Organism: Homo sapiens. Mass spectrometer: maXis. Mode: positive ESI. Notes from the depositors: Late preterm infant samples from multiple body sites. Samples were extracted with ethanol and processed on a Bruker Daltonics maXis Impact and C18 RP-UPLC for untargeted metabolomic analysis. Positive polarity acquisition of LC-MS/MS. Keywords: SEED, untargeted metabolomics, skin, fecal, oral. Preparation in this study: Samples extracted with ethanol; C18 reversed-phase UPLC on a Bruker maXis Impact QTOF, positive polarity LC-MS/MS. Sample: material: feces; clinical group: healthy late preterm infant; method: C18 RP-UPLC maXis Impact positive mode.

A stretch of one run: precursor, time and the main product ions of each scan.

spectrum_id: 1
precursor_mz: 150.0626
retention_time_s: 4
77.0382	181
95.0485	308
96.0536	42
105.0345	999
106.0393	101

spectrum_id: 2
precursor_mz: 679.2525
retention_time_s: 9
337.1034	476
338.1075	45
365.1368	999
366.1422	244

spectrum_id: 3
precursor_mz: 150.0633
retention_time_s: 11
77.0392	155
95.0481	256
105.0055	43
105.0346	999
106.0384	83

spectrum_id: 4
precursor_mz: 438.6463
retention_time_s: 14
126.0538	106
138.0545	999
139.0584	188
143.0196	93
144.0639	161
161.0272	137
168.0651	320
175.1181	178
183.0509	123
186.0750	221
187.0444	152
191.0762	211
203.0397	160
204.0872	187
207.0501	127
215.0393	96
216.1234	121
244.0652	102
245.0523	544
247.0499	103
256.0811	147
261.0992	321
263.0619	559
264.0652	178
277.0880	91
305.0726	159
400.2190	224
436.2368	320

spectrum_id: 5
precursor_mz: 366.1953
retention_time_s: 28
86.0962	156
122.0602	45
128.1063	111
138.0553	76
144.0657	109
156.0649	61
161.0690	52
164.1071	468
165.1103	56
168.0654	125
168.1019	130
170.0806	50
170.1176	46
194.1176	121
196.1335	221
203.1394	114
212.1278	409
213.1287	72
216.0870	105
230.1387	999
231.1422	152
281.1497	866
282.1533	152
283.1622	59
311.1611	143
329.1719	351
330.1753	77
347.1806	68

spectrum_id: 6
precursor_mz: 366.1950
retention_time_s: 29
86.0959	150
122.0595	46
128.1068	97
135.0804	52
138.0550	53
144.0659	79
156.0669	51
164.1072	564
165.1106	72
168.0659	139
168.1020	97
170.0802	44
170.1170	43
194.1173	124
196.1333	212
203.1382	106
212.1280	370
213.1298	65
214.1428	41
216.0860	98
230.1390	874
231.1422	115
281.1498	999
282.1529	191
311.1609	157
329.1712	302
330.1744	57
347.1794	54

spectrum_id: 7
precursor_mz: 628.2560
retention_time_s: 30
140.0705	42
143.1174	157
171.1125	134
221.1285	671
222.1319	99
233.1285	75
249.1234	353
250.1271	50
251.1389	305
261.1240	133
269.1499	103
279.1339	146
287.1606	49
297.1446	41
304.1515	78
325.1401	96
382.1613	999
383.1649	208
394.1605	164
412.1721	296
413.1756	59
430.1823	52
448.1923	64

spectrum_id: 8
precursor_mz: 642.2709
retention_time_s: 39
164.1066	85
194.1178	69
196.1334	97
205.0818	71
229.1183	55
230.1392	111
279.1339	123
283.0934	153
291.1340	41
307.1298	115
313.1020	40
318.1676	71
319.1288	104
337.1399	49
396.1772	999
397.1798	211
398.1841	41
408.1765	335
409.1820	99
426.1886	311
427.1933	73
444.1981	94
462.2086	187
624.2627	50

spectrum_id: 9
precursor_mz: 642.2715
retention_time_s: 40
164.1061	87
194.1161	84
196.1328	128
205.0822	60
212.1282	41
229.1188	68
230.1378	105
279.1324	121
283.0926	142
307.1282	131
318.1662	91
319.1288	120
337.1386	59
373.1602	42
396.1768	999
397.1801	221
408.1774	344
409.1799	85
426.1877	360
427.1894	89
444.1970	79
462.2088	228
624.2629	76

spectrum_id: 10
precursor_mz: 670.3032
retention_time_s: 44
182.1181	132
185.1641	56
213.1615	81
216.1214	117
230.1376	58
247.1294	53
263.1761	310
264.1811	57
275.1756	57
291.1699	253
292.1749	69
293.1852	142
303.1715	77
311.1968	62
321.1807	115
325.1401	157
329.2071	70
346.1961	58
355.1502	66
424.2089	999
425.2106	286
436.2106	263
437.2119	69
454.2196	456
455.2209	146
490.2395	122
622.0286	149
652.2930	71

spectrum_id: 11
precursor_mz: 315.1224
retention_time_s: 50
105.0329	380
130.0644	79
149.0593	999
150.0629	101

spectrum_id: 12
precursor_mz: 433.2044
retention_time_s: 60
86.0959	89
146.0606	185
188.0703	999
189.0752	93
201.1261	82
205.0965	178

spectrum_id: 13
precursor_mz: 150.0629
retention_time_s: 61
77.0375	233
78.0433	41
95.0493	305
105.0338	999
106.0373	73

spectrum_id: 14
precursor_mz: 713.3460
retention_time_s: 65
133.0609	999
134.0623	88
197.1271	167
225.1224	70
340.1559	49
357.1778	144
358.1835	79

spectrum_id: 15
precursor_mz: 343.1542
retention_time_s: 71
105.0328	834
106.0361	47
153.1391	101
158.0474	43
163.0752	999
164.0761	60
169.0976	56
184.1311	75
185.0582	41
187.0404	40
197.1275	141
211.1099	51
341.2626	44
343.1570	44

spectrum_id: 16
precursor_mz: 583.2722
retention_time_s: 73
86.0930	46
164.1061	38
197.1281	161
198.1273	45
225.1215	39
226.1203	139
227.1000	43
244.1293	365
263.1414	56
267.1570	64
323.1344	75
337.1072	56
338.1064	38
341.1500	237
342.1371	78
359.1563	587
360.1584	82
371.1583	60
373.9634	40
389.1716	47
407.1928	60
558.0158	145
566.2700	39
581.1788	76
583.2720	999

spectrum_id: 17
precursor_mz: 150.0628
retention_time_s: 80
77.0389	214
95.0490	278
105.0340	999
106.0412	44

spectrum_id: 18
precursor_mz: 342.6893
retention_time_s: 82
86.0971	46
105.0328	848
106.0359	143
110.0706	211
132.1019	56
163.0750	999
164.0788	67
166.1219	47
184.1331	169
188.1111	54

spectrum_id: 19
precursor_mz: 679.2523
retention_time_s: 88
164.1081	88
194.1165	62
196.1335	154
199.1807	65
212.1286	61
230.1398	167
277.1912	390
305.1853	270
307.2038	141
325.1426	176
335.1962	117
337.1058	540
338.1093	133
343.2237	69
355.1545	68
360.2129	70
365.1368	999
366.1393	261
367.1424	56
392.1890	101
420.2161	70
438.1452	56
438.2237	996
450.2260	236
468.2339	513
486.2475	75
504.2561	128
666.3029	77

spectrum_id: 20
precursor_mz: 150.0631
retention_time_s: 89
77.0382	306
95.0485	240
105.0342	999
106.0416	66
150.0614	47

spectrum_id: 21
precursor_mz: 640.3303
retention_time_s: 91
164.1062	116
165.1111	45
194.1184	96
196.1343	103
199.1766	66
212.1330	59
227.1745	56
230.1363	91
277.1916	554
278.1961	143
281.1490	40
305.1854	324
306.1907	111
307.2020	157
317.1931	47
326.0352	45
335.1964	57
343.2188	41
392.1927	42
394.2343	999
395.2393	214
406.2328	96
407.2315	43
424.2449	275
425.2519	123

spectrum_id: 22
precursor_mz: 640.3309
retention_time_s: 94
164.1073	111
196.1330	104
199.1829	71
227.1759	60
230.1361	59
277.1909	569
278.1915	94
281.1565	48
305.1876	282
306.1889	61
307.2030	141
308.2000	40
335.1981	75
337.1062	41
392.1885	90
394.2334	999
395.2373	230
406.2347	96
424.2434	293
425.2458	79

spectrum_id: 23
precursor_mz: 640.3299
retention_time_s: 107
164.1074	111
194.1179	138
196.1336	283
199.1800	86
212.1279	71
227.1747	87
230.1392	191
277.1917	514
278.1945	93
279.2078	90
281.1500	81
289.1903	74
305.1858	283
307.2019	193
316.2247	56
317.1851	73
325.2111	94
335.1964	136
343.2231	72
392.1925	105
394.2346	999
395.2372	222
406.2353	255
424.2450	495
425.2488	135
442.2559	74
460.2663	95
622.3187	80

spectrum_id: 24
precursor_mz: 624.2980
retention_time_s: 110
540.0064	103
622.0300	999

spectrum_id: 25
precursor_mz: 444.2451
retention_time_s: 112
125.1069	339
126.1101	40
133.0596	47
153.1020	507
154.1047	45
181.0970	999
182.1004	100

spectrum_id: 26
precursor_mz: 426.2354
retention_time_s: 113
108.0801	55
125.1070	717
126.1110	82
133.0604	77
153.1022	660
155.1171	131
169.1342	97
181.0972	999
182.1004	127
183.1126	220

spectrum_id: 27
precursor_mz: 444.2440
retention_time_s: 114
125.1069	440
126.1107	48
133.0613	52
153.1024	465
154.1053	51
181.0969	999
182.0999	107

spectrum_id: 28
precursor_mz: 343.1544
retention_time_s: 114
86.0958	152
105.0327	999
106.0381	71
143.0455	51
152.1071	83
163.0753	988
164.0784	157
170.1169	76
206.0975	45
213.0499	49
215.0221	53
341.2702	49

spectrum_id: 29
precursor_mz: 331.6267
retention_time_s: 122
105.0334	221
149.0595	999
150.0629	100

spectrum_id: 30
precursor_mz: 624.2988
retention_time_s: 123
235.1448	65
263.1397	63
378.2032	62
477.9901	41
540.0071	108
622.0303	999

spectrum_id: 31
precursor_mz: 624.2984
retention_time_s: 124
235.1444	72
263.1397	70
378.2038	63
477.9899	43
540.0070	109
622.0302	999

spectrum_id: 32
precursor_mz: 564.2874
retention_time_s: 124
86.0975	170
114.0915	56
133.0602	194
143.1189	81
164.1060	204
171.1144	74
181.0962	80
194.1181	87
196.1331	256
199.1076	425
210.1131	73
212.1270	62
216.1235	87
230.1409	251
245.1871	150
246.1447	89
255.1327	111
283.1315	102
284.2010	76
312.1930	59
323.1967	999
335.1955	55
337.1091	56
353.2073	221
371.2189	230
389.2296	182
402.2393	55
533.2706	71

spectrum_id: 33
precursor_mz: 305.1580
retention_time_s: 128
105.0343	26
137.0578	114
305.1578	999

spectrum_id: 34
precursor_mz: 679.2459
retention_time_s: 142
337.1057	499
338.1095	126
356.1137	54
365.1376	999
366.1357	180
374.1257	40

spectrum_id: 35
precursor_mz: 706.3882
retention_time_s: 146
186.0749	64
196.1350	49
210.1117	91
213.1221	41
230.1386	81
245.1857	217
274.0923	106
323.1980	851
324.2003	185
325.2039	46
353.2048	104
354.2094	44
365.1358	124
371.2193	999
372.2206	221
389.2289	558
390.2321	134
391.2321	43
407.2397	750
408.2046	44
408.2432	133

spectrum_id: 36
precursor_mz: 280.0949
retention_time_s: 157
92.0491	341
93.0539	42
95.0600	44
108.0441	538
110.0601	50
122.0705	79
123.0782	46
124.0868	999
125.0889	60
156.0117	468
186.0337	120
204.0441	615
205.0468	42
213.1133	195

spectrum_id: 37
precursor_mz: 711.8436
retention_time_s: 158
129.1023	191
182.1171	138
199.1082	123
216.1240	99
227.1030	137
279.1355	150
302.1354	790
303.1385	136
307.1300	135
319.1292	77
337.1406	89
436.1734	186
448.1742	78
466.1820	112
500.2365	140
549.2565	74
588.7952	999
589.2969	696
589.7985	250
594.7943	122
603.8021	496
604.3022	371
604.8044	107
612.8085	137
613.3079	94
621.8115	188
622.3129	111
628.3308	77

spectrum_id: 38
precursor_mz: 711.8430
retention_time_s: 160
70.0663	90
129.1017	260
180.1026	93
182.1186	148
199.1086	146
216.1254	120
227.1019	173
279.1341	173
302.1363	934
303.1409	117
307.1293	159
337.1444	101
436.1706	172
466.1848	202
500.2363	194
588.7958	999
589.2978	735
589.8019	245
594.7967	138
595.2983	91
603.8018	539
604.3051	288
604.8004	130
612.8069	104
613.3105	115
621.8147	159
622.3107	136
628.3285	97

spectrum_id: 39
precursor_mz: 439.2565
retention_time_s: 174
84.0812	48
152.0709	999
153.0735	76
154.0860	63
186.1242	45
229.1545	83
237.1608	335
238.1646	60
265.1559	465
266.1576	62
267.1708	47
293.1537	45
368.2186	54
439.2594	216

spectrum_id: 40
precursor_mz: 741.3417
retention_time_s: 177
143.1178	89
201.1239	141
221.1298	497
233.1323	104
247.1300	506
248.1364	84
249.1250	663
251.1402	541
252.1393	85
261.1239	118
279.1357	470
284.1247	82
286.1429	70
297.1411	98
364.1536	76
417.2437	111
438.2211	85
479.2478	105
495.2467	819
496.2537	229
497.2494	80
507.2440	230
525.2573	999
526.2618	162
527.2594	70
543.2643	133
705.3267	69
741.3405	98

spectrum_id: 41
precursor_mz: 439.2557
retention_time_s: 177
86.0957	48
164.1071	169
212.1304	89
230.1395	183
231.1432	40
244.0959	92
245.1277	92
293.1554	41
311.1769	53
357.1806	378
358.1834	44
387.1945	51
405.2034	67
437.2368	999

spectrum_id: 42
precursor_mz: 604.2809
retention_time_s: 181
120.0807	153
198.0918	109
210.1130	74
228.1020	42
230.1182	125
264.1238	73
279.1715	173
311.1764	45
357.1824	999
358.1854	232
359.1918	43
369.1825	91
387.1929	211
388.1970	50
405.2036	207
406.2069	48
423.2144	143
567.2568	74

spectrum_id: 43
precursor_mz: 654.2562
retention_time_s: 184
246.1817	141
337.1056	999
338.1088	201
339.1118	44
429.2027	50
456.1784	67
474.1927	326
475.1941	83
636.2413	99
654.2534	52

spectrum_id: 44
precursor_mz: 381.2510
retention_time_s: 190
70.0684	48
86.0970	86
120.0802	92
123.0917	114
129.1034	46
132.0820	48
136.0765	177
137.0698	76
151.0861	232
152.0827	72
165.1376	75
184.0428	54
185.0748	45
187.1451	217
209.1508	83
236.1750	214
264.1705	999
265.1747	189
285.0717	45
301.1414	48
305.1412	44
381.2512	116

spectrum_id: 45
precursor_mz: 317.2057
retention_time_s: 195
105.0337	382
149.0598	999
150.0631	114
158.1188	58

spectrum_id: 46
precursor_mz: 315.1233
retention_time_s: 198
105.0335	389
130.0646	47
132.0805	160
144.0816	115
149.0597	999
150.0634	93
158.1179	55
159.0916	307
170.0587	48

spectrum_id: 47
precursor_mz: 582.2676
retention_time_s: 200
144.0798	56
151.0393	51
156.0809	194
183.0911	177
184.0744	56
186.0921	97
198.0916	80
212.0718	48
216.1022	253
217.1074	42
234.1140	134
267.1572	999
268.1613	121
301.1569	51
337.1074	175
342.1827	528
343.1707	125
360.1936	90
361.1999	47
420.2131	90
558.0168	43
582.2653	72

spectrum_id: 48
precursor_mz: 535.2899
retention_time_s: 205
86.0972	46
114.0924	40
116.0697	70
134.0715	541
135.0741	53
181.0512	48
213.1242	229
214.1262	56
215.1360	49
217.1106	52
219.1607	94
227.1746	45
245.1055	55
245.1866	64
247.1549	129
269.1602	52
277.1941	47
293.1620	999
294.1653	132
349.1894	71
376.1987	169
377.1975	42
378.2527	182
533.1664	50
535.2919	229

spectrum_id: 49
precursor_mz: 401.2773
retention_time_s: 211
86.0980	93
120.0822	66
129.1053	41
143.1187	143
189.1146	49
211.0954	999
212.0969	72
224.0358	55
229.0928	203
231.0851	80
245.0726	116
247.1038	74
248.0611	44
249.0949	95
263.0819	132
339.1743	61
355.1681	92
357.1863	65
382.1860	47
383.1619	218
384.1862	53
399.1902	131

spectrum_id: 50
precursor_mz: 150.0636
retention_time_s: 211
77.0388	220
95.0493	258
105.0343	999
106.0374	73
150.0616	46

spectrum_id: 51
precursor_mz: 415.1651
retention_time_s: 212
141.1025	53
189.0444	47
209.0475	49
211.1075	86
227.0599	323
245.0702	985
246.0724	74
263.0811	999
264.0853	121
281.0908	59
415.1667	82
